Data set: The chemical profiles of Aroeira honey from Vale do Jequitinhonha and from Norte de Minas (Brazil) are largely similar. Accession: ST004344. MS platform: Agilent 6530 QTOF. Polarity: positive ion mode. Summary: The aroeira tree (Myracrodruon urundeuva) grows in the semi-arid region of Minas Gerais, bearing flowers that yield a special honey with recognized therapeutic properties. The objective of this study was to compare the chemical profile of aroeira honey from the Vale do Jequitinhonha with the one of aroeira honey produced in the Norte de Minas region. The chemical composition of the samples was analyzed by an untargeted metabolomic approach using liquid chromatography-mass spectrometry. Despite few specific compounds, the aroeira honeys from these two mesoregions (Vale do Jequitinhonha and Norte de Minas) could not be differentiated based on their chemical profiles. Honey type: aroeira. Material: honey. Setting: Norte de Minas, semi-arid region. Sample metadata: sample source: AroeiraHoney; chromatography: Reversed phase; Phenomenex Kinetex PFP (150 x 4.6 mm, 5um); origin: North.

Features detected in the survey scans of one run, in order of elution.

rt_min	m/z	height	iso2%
9.55	476.182	1.8e3	-
9.55	315.157	1.3e3	-
9.55	158.154	1.2e3	-
9.55	104.106	1.1e3	-
9.56	243.113	1.7e3	-
9.56	234.145	1.6e3	-
9.57	200.165	1.4e3	-
9.57	120.044	2.6e3	-
9.57	172.039	1.2e3	-
9.57	216.125	1.1e3	-
9.58	123.080	2.4e3	-
9.58	348.131	2.1e3	-
9.58	347.082	1.7e3	-
9.58	240.136	1.5e3	-
9.58	126.967	1.5e3	-
9.58	321.095	1.2e3	-
9.58	167.033	1.1e3	-
9.59	162.055	1.6e3	-
9.59	265.022	1.6e3	-
9.59	132.081	1.1e3	-
9.60	273.123	2.2e3	-
9.60	116.049	1.9e3	-
9.60	105.035	1.2e3	-
9.60	234.148	1.2e3	-
9.60	209.078	1.1e3	-
9.61	158.096	1.9e3	-
9.61	186.148	1.5e3	-
9.61	353.300	1.2e3	-
9.61	313.117	1.1e3	-
9.62	159.091	2.8e3	-
9.62	110.070	1.5e3	-
9.62	395.141	1.4e3	-
9.62	200.105	1.4e3	-
9.62	137.964	1.1e3	-
9.62	394.140	2.8e3	-
9.62	129.103	1.5e3	-
9.62	103.054	1.2e3	-
9.62	336.109	1.1e3	-
9.63	173.107	3.9e3	-
9.63	260.092	2.8e3	-
9.63	319.172	2.4e3	-
9.63	381.145	2.2e3	-
9.63	285.121	1.8e3	-
9.63	118.064	1.5e3	-
9.63	230.011	1.5e3	-
9.63	329.171	1.3e3	-
9.63	152.981	1.2e3	-
9.63	129.053	1.1e3	-
9.64	345.151	2.6e3	-
9.64	360.135	2.3e3	-
9.64	128.049	2.2e3	-
9.64	303.137	2.2e3	-
9.64	249.111	1.2e3	-
9.65	346.149	1.1e3	-
9.65	239.084	1.1e3	-
9.66	113.963	2.2e3	-
9.66	350.115	1.4e3	-
9.66	167.068	1.1e3	-
9.66	257.091	1.1e3	-
9.66	349.132	1.1e3	-
9.67	293.098	2.0e3	-
9.67	307.113	1.7e3	-
9.67	276.179	1.7e3	-
9.68	166.086	1.7e3	-
9.68	105.069	1.6e3	-
9.68	293.103	1.3e3	-
9.68	188.069	1.3e3	-
9.68	413.077	1.2e3	-
9.68	199.124	1.1e3	-
9.68	334.222	3.3e3	-
9.68	137.095	1.2e3	-
9.69	267.113	4.5e3	-
9.69	245.129	2.5e3	-
9.69	127.038	1.6e3	-
9.69	127.072	1.6e3	-
9.69	122.968	1.1e3	-
9.70	195.064	4.2e3	-
9.70	367.129	3.1e3	-
9.70	315.142	2.7e3	-
9.70	389.178	2.3e3	-
9.70	123.099	1.9e3	-
9.70	317.154	1.8e3	-
9.70	137.097	1.7e3	-
9.70	100.934	1.6e3	-
9.71	126.091	1.3e3	-
9.71	402.146	1.1e3	-
9.71	154.065	1.1e3	-
9.71	126.950	1.1e3	-
9.72	303.135	2.3e3	-
9.73	115.053	1.8e3	-
9.73	273.091	1.3e3	-
9.73	284.111	4.1e3	-
9.73	123.043	2.1e3	-
9.73	109.101	1.5e3	-
9.73	205.018	1.3e3	-
9.74	413.072	1.4e3	-
9.74	399.125	1.3e3	-
9.75	109.065	1.7e3	-
9.75	151.111	1.2e3	-
9.75	279.162	1.1e3	-
9.76	209.115	4.4e3	-
9.76	345.150	3.8e3	-
9.76	239.084	1.2e3	-
9.76	533.224	1.2e3	-
9.77	271.087	2.4e3	-
9.77	361.132	1.4e3	-
9.77	114.093	1.2e3	-
9.78	211.129	2.0e3	-
9.78	335.105	1.5e3	-
9.78	111.080	1.3e3	-
9.78	211.087	1.1e3	-
9.79	253.104	4.1e3	-
9.79	111.086	1.2e3	-
9.79	353.300	1.2e3	-
9.79	346.152	1.1e3	-
9.79	433.140	1.2e3	-
9.79	407.179	1.2e3	-
9.80	171.054	2.0e3	-
9.80	279.158	1.6e3	-
9.80	409.181	1.1e3	-
9.81	331.128	4.1e3	-
9.81	415.254	2.7e3	-
9.81	432.279	2.3e3	-
9.81	109.027	1.8e3	-
9.81	223.093	1.3e3	-
9.81	349.137	1.3e3	-
9.81	382.141	1.3e3	-
9.81	158.997	1.1e3	-
9.81	392.156	1.1e3	-
9.82	225.104	2.5e3	-
9.82	285.121	1.5e3	-
9.82	360.162	1.2e3	-
9.82	134.892	1.2e3	-
9.82	363.115	1.1e3	-
9.82	304.118	1.1e3	-
9.83	367.078	4.1e3	-
9.83	293.101	2.8e3	-
9.83	309.159	2.7e3	-
9.83	225.102	2.4e3	-
9.83	127.037	1.6e3	-
9.83	145.048	1.2e3	-
9.84	381.116	3.2e3	-
9.84	229.097	2.9e3	-
9.84	213.102	2.7e3	-
9.84	161.061	1.2e3	-
9.84	349.098	2.2e3	-
9.84	325.134	1.5e3	-
9.84	237.105	1.1e3	-
9.85	181.120	1.2e3	-
9.85	128.106	1.2e3	-
9.85	239.087	1.1e3	-
9.86	244.941	1.7e3	-
9.86	261.123	1.3e3	-
9.86	109.069	1.3e3	-
9.86	165.054	1.1e3	-
9.86	216.124	1.1e3	-
9.87	128.070	3.8e3	-
9.87	357.150	1.7e3	-
9.87	335.101	1.4e3	-
9.87	493.190	1.3e3	-
9.87	353.156	1.2e3	-
9.88	227.119	3.7e3	-
9.88	232.133	2.8e3	-
9.88	161.066	2.1e3	-
9.88	336.105	1.6e3	-
9.89	451.214	2.0e3	-
9.89	297.094	1.4e3	-
9.89	239.083	1.2e3	-
9.89	379.099	1.1e3	-
9.89	285.161	1.2e3	-
9.90	361.116	2.8e3	-
9.90	149.055	1.6e3	-
9.90	241.132	1.5e3	-
9.90	439.187	1.3e3	-
9.90	128.142	1.1e3	-
9.91	121.101	2.2e3	-
9.91	349.101	2.1e3	-
9.91	250.139	1.5e3	-
9.91	179.070	1.4e3	-
9.91	125.059	1.3e3	-
9.91	204.138	1.3e3	-
9.92	153.055	1.4e3	-
9.92	135.079	1.3e3	-
9.92	533.217	1.2e3	-
9.93	191.105	4.2e3	-
9.93	307.114	2.9e3	-
9.93	149.059	1.9e3	-
9.93	111.043	1.5e3	-
9.93	273.184	1.2e3	-
9.93	181.084	1.1e3	-
9.93	549.214	1.1e3	-
9.94	210.118	2.5e3	-
9.94	172.038	2.1e3	-
9.94	265.075	1.7e3	-
9.94	372.221	1.3e3	-
9.95	135.043	4.7e3	-
9.95	167.106	1.8e3	-
9.95	163.111	1.8e3	-
9.95	107.048	1.6e3	-
9.95	145.100	1.6e3	-
